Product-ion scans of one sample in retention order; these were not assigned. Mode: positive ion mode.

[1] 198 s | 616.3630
mz_values = np.array([572.371, 185.077, 573.374, 186.084, 127.007, 495.284, 574.372, 570.355, 219.063, 511.282, 554.360, 230.079, 496.286, 616.361, 540.004])
intensity_values = np.array([100.0, 47.2, 35.6, 15.4, 14.4, 10.8, 10.2, 6.8, 6.7, 5.5, 4.5, 4.1, 4.0, 3.2, 3.1])

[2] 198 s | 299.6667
mz_values = np.array([186.085, 127.006, 185.077, 230.079, 283.168, 145.052, 105.042, 271.093, 275.066, 125.998, 249.126, 109.074, 257.058, 239.039, 81.040, 144.058, 151.088, 269.148, 221.033, 297.150, 107.057, 145.020, 187.088, 143.001, 231.077, 154.112, 110.041, 95.055, 183.072, 124.993, 91.027, 129.004, 128.006, 139.025, 155.035, 213.123])
intensity_values = np.array([100.0, 99.9, 42.3, 33.4, 29.1, 29.0, 20.8, 20.0, 19.3, 19.2, 16.3, 15.3, 14.7, 13.0, 12.8, 11.7, 11.7, 11.2, 11.0, 10.7, 10.4, 9.6, 9.4, 9.2, 9.1, 8.8, 8.7, 7.8, 7.6, 7.4, 7.2, 7.0, 6.9, 6.8, 6.8, 6.8])

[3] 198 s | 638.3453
mz_values = np.array([551.273, 535.277, 552.275, 638.344, 409.249, 549.259, 536.282, 636.330, 439.156, 533.264, 553.276, 410.254, 550.260, 275.067, 635.339, 257.056, 239.043, 269.127, 554.269, 537.281, 522.248])
intensity_values = np.array([100.0, 37.1, 32.9, 21.2, 18.6, 14.3, 14.0, 7.8, 7.8, 7.5, 7.5, 6.9, 5.9, 5.3, 5.1, 4.3, 4.1, 3.9, 3.7, 3.1, 3.1])

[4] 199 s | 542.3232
mz_values = np.array([185.078, 498.332, 499.335, 127.006, 186.083, 421.245, 437.240, 500.333, 496.317, 145.019, 187.075, 230.079, 249.127, 125.999, 321.151, 403.234, 480.320, 422.248, 184.069])
intensity_values = np.array([100.0, 97.7, 36.0, 34.4, 25.7, 11.8, 8.9, 8.9, 7.9, 6.5, 4.7, 4.6, 4.2, 4.0, 4.0, 3.8, 3.7, 3.6, 3.0])

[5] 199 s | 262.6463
mz_values = np.array([127.007, 186.085, 198.104, 139.025, 230.079, 249.126, 124.991, 109.073, 95.030, 185.078, 145.052, 81.039, 121.013, 107.057, 93.040, 91.024, 171.000, 83.055, 215.136, 128.010, 191.044, 105.041, 154.111, 143.003, 216.142, 151.087, 97.011, 67.021, 79.023, 129.002, 95.056, 133.076, 145.019, 187.089, 135.092, 155.084])
intensity_values = np.array([100.0, 44.5, 22.8, 20.7, 20.1, 14.8, 13.8, 13.3, 11.1, 11.1, 10.3, 10.1, 8.7, 6.6, 6.3, 6.1, 5.9, 5.5, 5.4, 5.2, 5.0, 4.9, 4.5, 4.5, 4.5, 4.3, 4.1, 4.0, 4.0, 4.0, 4.0, 3.8, 3.8, 3.6, 3.5, 3.2])

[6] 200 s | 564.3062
mz_values = np.array([477.235, 461.239, 478.237, 335.208, 564.306, 462.243, 475.220, 479.235, 164.987, 505.230, 317.197, 459.223, 336.211, 207.061, 476.222, 475.274, 463.238, 148.991])
intensity_values = np.array([100.0, 37.1, 28.9, 21.0, 16.3, 13.2, 12.5, 8.8, 8.6, 6.3, 4.9, 4.7, 4.7, 4.0, 4.0, 3.4, 3.4, 3.2])

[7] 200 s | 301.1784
mz_values = np.array([145.052, 257.149, 301.179, 258.153, 239.137, 283.166, 146.055, 255.170, 128.023, 146.037, 139.087, 158.061])
intensity_values = np.array([100.0, 97.4, 13.5, 13.3, 12.7, 7.8, 7.7, 5.3, 4.2, 4.2, 3.6, 3.4])

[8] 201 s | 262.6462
mz_values = np.array([127.007, 186.086, 198.104, 139.026, 230.078, 249.126, 121.013, 185.078, 109.073, 124.991, 81.039, 95.030, 128.009, 145.051, 107.058, 95.056, 171.000, 79.023, 187.089, 93.041, 133.076, 143.003, 147.093, 151.088, 215.135, 97.011, 105.042, 119.059, 99.993, 125.070, 199.107, 154.111, 139.086, 125.998, 140.028, 216.143])
intensity_values = np.array([100.0, 56.0, 35.9, 28.1, 21.8, 14.7, 13.4, 10.9, 10.6, 7.6, 7.4, 6.9, 6.8, 5.4, 5.1, 5.0, 4.7, 4.6, 4.5, 4.5, 4.3, 4.3, 4.2, 4.1, 4.0, 3.8, 3.8, 3.8, 3.6, 3.5, 3.5, 3.5, 3.4, 3.4, 3.3, 3.3])

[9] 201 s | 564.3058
mz_values = np.array([477.235, 461.239, 478.238, 564.305, 335.208, 462.242, 479.235, 505.230, 475.218, 164.987, 336.212, 148.991, 463.240])
intensity_values = np.array([100.0, 37.9, 29.8, 18.1, 15.0, 12.4, 8.1, 5.9, 5.2, 4.7, 3.8, 3.2, 3.2])

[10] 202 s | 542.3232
mz_values = np.array([498.331, 185.078, 499.335, 127.007, 186.084, 421.245, 437.241, 500.333, 145.019, 496.315, 403.233, 230.078, 422.248, 480.320, 187.077, 249.126, 125.999, 184.069])
intensity_values = np.array([100.0, 89.0, 35.5, 32.2, 24.7, 15.8, 9.8, 8.6, 7.9, 7.4, 4.9, 4.6, 4.4, 4.3, 3.8, 3.8, 3.7, 3.6])

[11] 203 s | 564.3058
mz_values = np.array([477.235, 461.239, 478.237, 564.306, 335.208, 462.242, 475.219, 479.234, 505.230, 164.986, 459.222, 476.223, 336.213, 148.990, 463.239])
intensity_values = np.array([100.0, 39.3, 31.7, 18.1, 13.9, 12.0, 11.1, 8.9, 5.0, 4.4, 3.6, 3.5, 3.5, 3.1, 3.0])

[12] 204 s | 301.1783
mz_values = np.array([145.052, 257.149, 299.162, 198.059, 197.051, 169.054, 301.177, 239.137, 258.152, 146.055, 283.166, 199.065, 139.087, 128.023, 146.037, 255.170, 171.070])
intensity_values = np.array([100.0, 69.2, 48.1, 25.1, 17.4, 14.8, 11.6, 10.5, 10.4, 8.1, 6.3, 5.7, 5.5, 4.6, 3.9, 3.6, 3.4])

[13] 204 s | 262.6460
mz_values = np.array([127.007, 186.085, 230.079, 185.077, 128.008, 187.086, 198.105, 95.057, 171.000, 151.093, 93.040, 99.992, 150.103, 125.999, 118.038, 107.057, 188.123, 173.096, 242.149, 129.002, 139.025, 243.156, 91.024, 188.082, 136.905, 105.042, 165.104, 176.121, 109.074, 147.092, 133.076])
intensity_values = np.array([100.0, 55.4, 22.1, 11.4, 7.4, 6.9, 6.6, 6.5, 5.3, 5.0, 4.5, 4.3, 4.2, 4.2, 4.0, 3.9, 3.8, 3.8, 3.6, 3.6, 3.5, 3.5, 3.3, 3.3, 3.2, 3.2, 3.2, 3.1, 3.1, 3.1, 3.0])

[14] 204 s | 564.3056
mz_values = np.array([477.234, 461.238, 475.219, 478.237, 335.208, 459.222, 564.305, 462.241, 476.223, 562.291, 479.234, 164.987, 336.213, 505.231, 333.193, 184.052, 148.991, 460.227, 503.214, 207.062, 463.240])
intensity_values = np.array([100.0, 39.7, 38.9, 27.0, 17.9, 16.0, 15.5, 12.1, 11.4, 9.4, 7.9, 5.4, 5.4, 5.1, 5.1, 5.0, 4.5, 4.1, 3.7, 3.3, 3.3])

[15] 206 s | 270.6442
mz_values = np.array([127.007, 186.085, 230.078, 145.052, 171.001, 151.088, 185.077, 171.070, 152.988, 128.010, 187.088, 170.107, 133.076, 107.058, 253.154, 93.040, 81.039, 159.093, 149.108, 119.058, 177.106, 95.056, 105.041, 109.074, 143.003, 188.082, 135.092, 129.002, 231.081, 249.126, 165.105, 91.024])
intensity_values = np.array([100.0, 64.3, 33.6, 22.8, 18.6, 14.3, 11.4, 11.2, 6.6, 6.4, 6.3, 5.0, 4.6, 4.6, 4.5, 4.4, 4.1, 4.0, 3.8, 3.7, 3.7, 3.6, 3.6, 3.5, 3.5, 3.3, 3.2, 3.2, 3.1, 3.1, 3.1, 3.1])

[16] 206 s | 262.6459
mz_values = np.array([127.007, 186.085, 198.104, 230.079, 139.025, 185.077, 165.069, 171.001, 105.040, 154.110, 151.089, 95.030, 152.988, 125.998, 95.056, 121.013, 133.078, 109.073, 107.057, 193.102, 147.092, 143.001, 136.907, 129.005, 128.008, 231.080, 260.129, 170.055, 177.119, 187.086, 79.023, 160.053, 131.060, 124.990, 107.021, 137.070])
intensity_values = np.array([100.0, 66.0, 36.2, 18.5, 17.0, 15.4, 13.7, 12.1, 10.9, 10.6, 10.2, 9.5, 9.3, 9.0, 8.6, 7.1, 7.1, 7.0, 6.2, 5.7, 5.6, 5.0, 4.9, 4.9, 4.7, 4.7, 4.6, 4.4, 4.3, 4.0, 4.0, 3.9, 3.9, 3.6, 3.6, 3.5])

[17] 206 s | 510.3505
mz_values = np.array([407.283, 466.359, 408.286, 113.044, 467.362, 95.031, 405.267, 464.345, 468.365, 409.289])
intensity_values = np.array([100.0, 80.7, 29.3, 28.6, 25.8, 14.5, 5.5, 4.5, 3.7, 3.2])

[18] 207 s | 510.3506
mz_values = np.array([407.283, 466.359, 408.286, 113.043, 467.361, 95.031, 405.267, 464.344, 468.364, 409.290])
intensity_values = np.array([100.0, 84.7, 28.5, 28.0, 26.1, 12.2, 10.4, 9.3, 4.9, 4.2])

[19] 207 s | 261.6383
mz_values = np.array([127.006, 186.085, 185.078, 151.089, 125.998, 170.053, 230.079, 189.084, 254.150, 198.104, 171.001, 188.126, 118.038, 176.120, 105.041, 139.024, 79.022, 188.077, 237.131, 246.017, 128.009, 152.989, 260.109, 109.072, 187.085, 119.059, 93.040, 258.204, 161.071, 228.154, 229.070, 161.109, 133.075, 95.021, 121.013, 121.074])
intensity_values = np.array([100.0, 53.9, 33.5, 20.1, 17.0, 14.8, 13.9, 13.0, 12.5, 12.4, 11.7, 10.7, 9.9, 9.6, 9.1, 8.4, 8.0, 7.9, 7.7, 7.6, 7.5, 7.1, 6.3, 6.1, 6.0, 5.9, 5.9, 5.4, 5.4, 5.3, 5.2, 5.1, 5.1, 5.0, 5.0, 4.8])

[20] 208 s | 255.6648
mz_values = np.array([198.104, 139.025, 121.013, 95.031, 247.164, 97.010, 154.111, 95.056, 121.075, 151.089, 140.030, 105.042, 199.107, 139.087, 93.041, 205.150, 109.073, 189.119, 127.007, 119.059, 107.058, 133.052, 165.104, 81.039, 137.071, 135.091, 145.054, 97.073, 147.093, 186.084, 248.167, 207.128, 187.101, 147.068, 249.143, 91.025])
intensity_values = np.array([100.0, 94.9, 39.0, 19.6, 17.8, 13.3, 13.1, 12.1, 9.2, 8.8, 8.4, 8.1, 8.0, 7.1, 7.1, 6.3, 5.9, 5.9, 5.5, 5.2, 5.1, 5.0, 4.7, 4.7, 4.3, 3.9, 3.7, 3.7, 3.7, 3.6, 3.6, 3.6, 3.4, 3.4, 3.3, 3.1])

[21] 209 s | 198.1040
mz_values = np.array([121.014, 169.054, 97.011, 95.031, 128.024, 93.014, 139.024, 170.059, 146.036, 129.027, 105.041, 122.018, 111.026, 138.925, 115.029, 136.051, 100.012, 140.025, 108.054, 176.965, 99.014])
intensity_values = np.array([100.0, 94.2, 86.2, 47.9, 46.1, 44.2, 27.1, 19.9, 12.1, 11.7, 10.1, 9.1, 7.9, 6.9, 5.8, 5.8, 5.7, 5.6, 5.5, 5.1, 5.0])

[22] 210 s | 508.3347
mz_values = np.array([405.267, 464.343, 113.044, 406.271, 465.346, 407.282, 466.357, 95.031, 265.140, 408.285, 467.359, 421.267, 449.259, 198.103])
intensity_values = np.array([100.0, 70.7, 36.6, 25.6, 24.7, 23.2, 20.2, 13.8, 6.8, 4.6, 3.6, 3.3, 3.2, 3.0])

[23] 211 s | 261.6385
mz_values = np.array([127.006, 186.086, 230.079, 185.077, 198.103, 171.000, 151.089, 139.025, 105.041, 125.998, 128.008, 187.088, 93.040, 152.987, 91.025, 109.073, 95.057, 119.060, 154.112, 137.069, 81.038, 121.014, 107.059, 95.029, 121.038, 247.189, 249.125, 177.105, 124.990, 151.008, 161.109, 117.043, 129.002, 99.992, 111.029, 145.053])
intensity_values = np.array([100.0, 48.0, 25.2, 18.6, 16.5, 16.1, 13.2, 10.4, 10.1, 8.1, 7.7, 7.1, 6.6, 6.6, 6.3, 6.2, 6.1, 6.0, 5.5, 5.5, 5.2, 5.2, 5.0, 4.4, 4.4, 4.3, 4.0, 4.0, 3.9, 3.8, 3.8, 3.6, 3.5, 3.4, 3.2, 3.2])

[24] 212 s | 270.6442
mz_values = np.array([127.006, 227.137, 145.052, 186.085, 171.000, 157.053, 152.989, 228.140, 151.088, 124.991, 185.078, 169.054, 165.026, 125.998, 177.028, 230.077, 151.008, 128.011, 91.025, 99.993, 105.042, 93.040, 81.038, 171.070, 109.073, 95.029, 111.027, 131.060, 249.125, 129.003, 95.056, 187.087, 143.004, 164.018, 67.022, 107.058])
intensity_values = np.array([100.0, 92.8, 38.1, 23.4, 22.8, 22.5, 17.3, 14.9, 13.6, 13.1, 10.6, 10.4, 9.1, 8.7, 8.6, 8.5, 8.2, 7.7, 6.8, 6.4, 6.1, 5.9, 5.8, 5.7, 5.6, 5.4, 4.4, 4.3, 4.3, 4.1, 3.8, 3.7, 3.6, 3.5, 3.4, 3.4])

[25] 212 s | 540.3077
mz_values = np.array([437.240, 496.316, 498.330, 438.243, 497.319, 127.007, 145.018, 421.244, 185.077, 499.333, 419.227, 249.126, 437.294, 186.084, 293.199, 496.366, 439.243, 494.300, 435.225, 497.373, 151.088, 139.088, 453.233, 435.280, 403.235, 321.149, 184.070])
intensity_values = np.array([100.0, 86.4, 54.0, 30.3, 29.8, 28.2, 13.6, 12.7, 11.7, 11.2, 10.0, 9.7, 9.1, 8.3, 8.3, 8.1, 7.4, 6.1, 5.1, 4.1, 4.0, 4.0, 3.8, 3.7, 3.6, 3.5, 3.1])

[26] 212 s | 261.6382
mz_values = np.array([127.006, 198.104, 186.087, 139.026, 185.078, 121.013, 230.077, 170.999, 125.998, 154.110, 249.125, 133.076, 93.040, 105.041, 95.029, 81.039, 119.057, 83.055, 109.074, 235.117, 125.070, 170.052, 229.072, 151.089, 177.105, 107.056, 91.026, 137.072, 187.087, 161.111, 199.107, 144.056, 124.991, 145.053, 95.056, 93.016])
intensity_values = np.array([100.0, 51.0, 45.7, 38.2, 28.3, 22.1, 15.5, 14.3, 13.5, 12.5, 11.7, 10.8, 10.1, 10.0, 9.3, 8.7, 8.4, 8.3, 8.3, 7.8, 7.4, 7.3, 7.3, 7.2, 7.2, 7.0, 6.7, 6.2, 6.2, 5.5, 5.4, 5.4, 5.2, 5.2, 5.2, 5.0])

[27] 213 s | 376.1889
mz_values = np.array([185.077, 332.196, 186.085, 127.006, 125.998, 184.067, 332.698, 145.019, 335.134, 154.110, 333.196, 231.098, 170.052, 144.057, 356.266, 187.073, 323.194, 235.113, 145.051, 230.075, 354.192, 229.068, 294.181, 350.221])
intensity_values = np.array([100.0, 41.4, 26.6, 23.5, 17.8, 11.6, 10.4, 9.8, 5.6, 5.0, 4.8, 4.6, 4.3, 4.0, 3.7, 3.7, 3.7, 3.5, 3.5, 3.4, 3.4, 3.2, 3.1, 3.0])

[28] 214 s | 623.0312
mz_values = np.array([623.032, 540.002, 477.985, 558.016, 393.963, 475.989, 455.983, 541.005, 413.967, 415.966, 331.945, 457.977, 351.948, 289.931, 186.084])
intensity_values = np.array([100.0, 79.1, 33.7, 25.5, 19.0, 15.3, 14.6, 10.2, 9.5, 9.1, 7.8, 6.4, 5.1, 4.4, 4.1])

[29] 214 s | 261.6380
mz_values = np.array([185.077, 127.006, 186.085, 125.998, 235.117, 170.052, 107.020, 177.106, 198.104, 230.079, 229.070, 121.038, 171.001, 91.024, 124.989, 152.987, 98.985, 157.044, 93.040, 79.023, 105.040, 139.027, 187.083, 249.132, 169.991, 129.002, 171.095, 129.044, 236.118, 189.108, 128.007, 109.073, 119.059, 95.031, 171.054, 149.071])
intensity_values = np.array([100.0, 88.2, 51.2, 47.8, 33.1, 30.2, 24.3, 20.9, 17.8, 16.2, 13.8, 12.2, 11.6, 11.4, 10.7, 9.4, 8.7, 8.0, 7.7, 7.6, 7.5, 7.4, 7.3, 7.2, 7.2, 7.2, 7.1, 6.9, 6.8, 6.7, 6.4, 6.0, 6.0, 5.9, 5.6, 5.6])

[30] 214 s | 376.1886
mz_values = np.array([185.078, 127.006, 186.083, 332.195, 184.068, 145.020, 125.999, 230.079, 144.057, 291.138, 332.698, 229.069, 145.053, 177.108, 337.210, 235.110, 350.220, 335.125, 157.046, 154.112, 286.041, 105.042, 120.055, 187.092, 340.189, 81.040, 95.055, 143.003, 198.106, 231.136, 374.181, 128.009, 260.169, 95.029, 303.157, 341.201])
intensity_values = np.array([100.0, 35.7, 35.5, 32.1, 19.0, 13.2, 12.7, 11.5, 8.2, 7.0, 6.7, 6.0, 5.9, 5.7, 5.7, 5.4, 5.1, 5.0, 4.9, 4.7, 4.3, 4.3, 4.2, 4.1, 4.0, 4.0, 3.8, 3.5, 3.5, 3.5, 3.4, 3.3, 3.3, 3.3, 3.3, 3.1])

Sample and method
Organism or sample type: Leucopaxillus albissimus
Acquired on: impact HD
Study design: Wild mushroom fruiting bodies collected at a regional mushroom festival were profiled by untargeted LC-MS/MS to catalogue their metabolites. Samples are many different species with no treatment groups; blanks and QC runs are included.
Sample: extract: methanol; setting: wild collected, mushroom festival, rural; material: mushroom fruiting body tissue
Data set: Mount Pisgah Mushrooms 2019 Samples
Repository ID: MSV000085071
